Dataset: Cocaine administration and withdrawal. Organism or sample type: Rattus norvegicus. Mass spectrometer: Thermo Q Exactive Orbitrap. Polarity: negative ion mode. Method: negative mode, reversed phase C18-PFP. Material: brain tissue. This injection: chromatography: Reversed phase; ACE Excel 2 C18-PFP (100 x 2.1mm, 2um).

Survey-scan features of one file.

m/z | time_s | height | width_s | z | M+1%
942.3 | 355 | 1.2e4 | 9 | - | -
351.2 | 355 | 1.2e4 | 2 | - | -
990.9 | 355 | 1.1e4 | 3 | - | -
775.6 | 355 | 7.2e3 | 6 | - | -
677.0 | 355 | 6.7e3 | 3 | - | -
293.2 | 355 | 6.7e3 | 13 | - | -
982.8 | 355 | 6.7e3 | 3 | - | -
617.9 | 355 | 6.2e3 | 5 | - | -
570.0 | 355 | 2.8e4 | 3 | 1 | 25
943.4 | 355 | 1.8e4 | 3 | - | -
969.6 | 355 | 1.1e4 | 8 | - | -
638.5 | 355 | 1.1e4 | 3 | - | -
353.3 | 355 | 1.1e4 | 3 | - | -
940.0 | 355 | 1.0e4 | 2 | - | -
336.4 | 355 | 9.0e3 | 2 | - | -
411.5 | 355 | 7.6e3 | 3 | - | -
135.0 | 355 | 6.0e3 | 13 | - | -
421.5 | 355 | 5.5e3 | 3 | - | -
660.7 | 356 | 3.5e4 | 14 | 1 | 54
392.4 | 356 | 2.5e4 | 6 | - | -
433.4 | 356 | 2.2e4 | 9 | - | -
309.3 | 356 | 2.0e4 | 3 | 1 | 27
925.8 | 356 | 1.7e4 | 4 | - | -
352.5 | 356 | 1.6e4 | 3 | - | -
908.4 | 356 | 1.4e4 | 15 | - | -
241.3 | 356 | 1.4e4 | 3 | - | -
541.5 | 356 | 1.1e4 | 3 | - | -
932.6 | 356 | 9.8e3 | 4 | - | -
949.2 | 356 | 8.5e3 | 5 | - | -
882.4 | 356 | 8.1e3 | 3 | - | -
639.4 | 356 | 7.3e3 | 3 | - | -
820.3 | 356 | 7.0e3 | 3 | - | -
341.3 | 356 | 6.8e3 | 5 | - | -
343.4 | 356 | 6.6e3 | 4 | - | -
805.4 | 356 | 6.3e3 | 3 | - | -
543.1 | 356 | 5.8e3 | 5 | - | -
197.1 | 356 | 5.5e3 | 13 | - | -
896.0 | 356 | 3.2e4 | 4 | - | -
894.3 | 356 | 2.3e4 | 11 | - | -
396.7 | 356 | 1.8e4 | 4 | 1 | 36
914.3 | 356 | 1.6e4 | 15 | - | -
930.4 | 356 | 1.6e4 | 12 | - | -
995.4 | 356 | 1.3e4 | 3 | - | -
967.9 | 356 | 1.2e4 | 5 | - | -
731.7 | 356 | 1.1e4 | 6 | - | -
784.7 | 356 | 9.1e3 | 7 | - | -
764.6 | 356 | 8.4e3 | 2 | - | -
512.4 | 356 | 6.5e3 | 2 | - | -
225.2 | 356 | 6.4e3 | 6 | - | -
921.2 | 356 | 5.9e3 | 5 | - | -
794.9 | 356 | 5.3e3 | 3 | - | -
943.1 | 357 | 1.9e4 | 8 | - | -
892.2 | 357 | 1.6e4 | 14 | 1 | 90
941.9 | 357 | 1.6e4 | 9 | - | -
882.8 | 357 | 1.6e4 | 5 | - | -
918.0 | 357 | 1.3e4 | 4 | - | -
937.2 | 357 | 8.1e3 | 7 | - | -
542.5 | 357 | 7.0e3 | 3 | - | -
335.3 | 357 | 5.3e3 | 4 | - | -
977.7 | 357 | 1.6e4 | 5 | - | -
971.0 | 357 | 1.5e4 | 5 | 1 | 98
282.4 | 357 | 1.2e4 | 9 | - | -
823.6 | 357 | 1.2e4 | 2 | 1 | 84
893.1 | 357 | 1.1e4 | 5 | - | -
709.4 | 357 | 1.1e4 | 2 | - | -
950.2 | 357 | 9.5e3 | 8 | - | -
999.7 | 357 | 8.9e3 | 4 | - | -
399.3 | 357 | 7.3e3 | 3 | - | -
742.7 | 357 | 7.2e3 | 7 | - | -
374.2 | 357 | 6.8e3 | 5 | - | -
752.7 | 357 | 5.7e3 | 5 | - | -
408.5 | 358 | 3.5e4 | 2 | - | -
410.1 | 358 | 2.5e4 | 3 | - | -
980.2 | 358 | 2.1e4 | 6 | - | -
773.8 | 358 | 1.7e4 | 2 | - | -
730.4 | 358 | 1.4e4 | 1 | - | -
407.3 | 358 | 1.0e4 | 2 | - | -
938.2 | 358 | 1.0e4 | 10 | - | -
933.1 | 358 | 9.2e3 | 10 | - | -
806.3 | 358 | 7.0e3 | 2 | - | -
842.6 | 358 | 6.6e3 | 10 | - | -
250.8 | 358 | 6.2e3 | 7 | - | -
319.4 | 358 | 5.6e3 | 4 | - | -
704.8 | 358 | 5.5e3 | 18 | - | -
317.3 | 358 | 3.8e4 | 3 | - | -
884.1 | 358 | 2.8e4 | 10 | 1 | 42
318.3 | 358 | 1.5e4 | 2 | - | -
977.0 | 358 | 1.3e4 | 3 | - | -
629.6 | 358 | 1.1e4 | 3 | - | -
406.3 | 358 | 7.6e3 | 5 | - | -
755.6 | 358 | 7.5e3 | 3 | - | -
424.4 | 358 | 7.3e3 | 5 | - | -
618.8 | 358 | 7.2e3 | 3 | - | -
996.7 | 358 | 6.2e3 | 4 | - | -
733.5 | 358 | 5.9e3 | 11 | - | -
438.2 | 358 | 5.6e3 | 4 | - | -
686.6 | 358 | 5.3e3 | 4 | - | -
419.6 | 358 | 2.6e4 | 3 | - | -
299.3 | 358 | 2.5e4 | 3 | 1 | 17
643.4 | 358 | 1.1e4 | 9 | - | -
